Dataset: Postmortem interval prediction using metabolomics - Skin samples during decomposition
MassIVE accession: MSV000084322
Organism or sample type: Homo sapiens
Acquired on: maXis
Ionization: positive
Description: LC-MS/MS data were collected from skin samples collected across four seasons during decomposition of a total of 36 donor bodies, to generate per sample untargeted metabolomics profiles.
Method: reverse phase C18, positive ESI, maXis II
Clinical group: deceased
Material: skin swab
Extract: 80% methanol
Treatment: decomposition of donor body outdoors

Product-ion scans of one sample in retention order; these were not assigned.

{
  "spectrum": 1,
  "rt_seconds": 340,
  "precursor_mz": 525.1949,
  "ions": [[164.109, 0.406], [191.073, 0.362], [253.132, 0.518], [261.112, 1.000], [268.171, 0.375], [305.099, 0.656], [403.180, 0.420], [409.123, 0.455], [522.285, 0.616], [523.346, 0.460]]
}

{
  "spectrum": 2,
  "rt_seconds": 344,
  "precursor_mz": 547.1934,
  "ions": [[155.106, 0.052], [163.067, 0.050], [233.079, 0.156], [234.081, 0.059], [266.139, 0.058], [337.107, 1.000], [338.109, 0.298], [509.364, 0.058], [545.172, 0.049], [545.332, 0.170]]
}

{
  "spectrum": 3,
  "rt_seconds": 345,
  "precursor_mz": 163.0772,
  "ions": [[97.116, 0.014], [105.036, 0.097], [119.051, 0.016], [163.077, 1.000]]
}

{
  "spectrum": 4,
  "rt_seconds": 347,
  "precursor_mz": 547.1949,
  "ions": [[233.064, 0.195], [233.084, 0.319], [335.208, 0.083], [337.011, 0.078], [337.102, 1.000], [338.049, 0.091], [338.104, 0.317], [545.300, 0.075], [545.352, 0.210], [545.404, 0.080]]
}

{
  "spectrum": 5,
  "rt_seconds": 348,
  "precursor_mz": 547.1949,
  "ions": [[125.100, 0.046], [231.069, 0.038], [233.077, 0.164], [269.201, 0.038], [337.105, 1.000], [338.109, 0.210], [339.104, 0.061], [486.291, 0.039], [509.006, 0.036], [545.334, 0.098]]
}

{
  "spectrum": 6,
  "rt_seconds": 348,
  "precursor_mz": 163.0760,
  "ions": [[105.006, 0.191], [105.041, 0.598], [163.073, 1.000]]
}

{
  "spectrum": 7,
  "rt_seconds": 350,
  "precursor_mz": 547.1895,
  "ions": [[93.069, 0.067], [163.006, 0.072], [173.097, 0.072], [291.132, 0.066], [337.102, 1.000], [338.107, 0.233], [339.089, 0.084], [529.326, 0.091], [545.303, 0.186], [545.351, 0.161]]
}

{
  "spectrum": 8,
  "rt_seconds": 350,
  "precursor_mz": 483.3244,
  "ions": [[171.093, 0.649], [222.147, 0.581], [233.154, 0.770], [293.222, 0.602], [339.265, 0.514], [339.290, 1.000], [340.286, 0.548], [356.223, 0.656], [465.312, 0.554], [481.328, 0.953]]
}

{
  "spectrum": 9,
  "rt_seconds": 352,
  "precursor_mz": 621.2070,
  "ions": [[75.043, 0.063], [276.202, 0.058], [307.224, 0.107], [325.180, 0.089], [337.105, 1.000], [338.085, 0.081], [338.114, 0.153], [365.161, 0.057], [619.326, 0.072], [619.340, 0.087]]
}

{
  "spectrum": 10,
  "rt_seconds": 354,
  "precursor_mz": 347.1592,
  "ions": [[155.075, 0.327], [177.085, 0.353], [231.184, 0.333], [235.026, 0.340], [248.090, 0.353], [253.172, 0.333], [283.159, 0.333], [291.097, 1.000], [291.210, 0.380], [345.207, 0.453]]
}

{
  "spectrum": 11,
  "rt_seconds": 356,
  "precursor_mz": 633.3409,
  "ions": [[319.222, 0.043], [335.192, 0.065], [335.219, 0.107], [337.107, 1.000], [337.203, 0.072], [337.237, 0.038], [338.106, 0.130], [339.108, 0.038], [353.207, 0.050], [365.134, 0.116]]
}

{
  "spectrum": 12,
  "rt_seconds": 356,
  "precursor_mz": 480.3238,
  "ions": [[154.110, 0.197], [172.137, 0.205], [210.151, 0.261], [308.228, 0.363], [310.242, 0.245], [338.225, 0.315], [339.292, 0.463], [463.287, 0.256], [478.322, 0.240], [480.322, 1.000]]
}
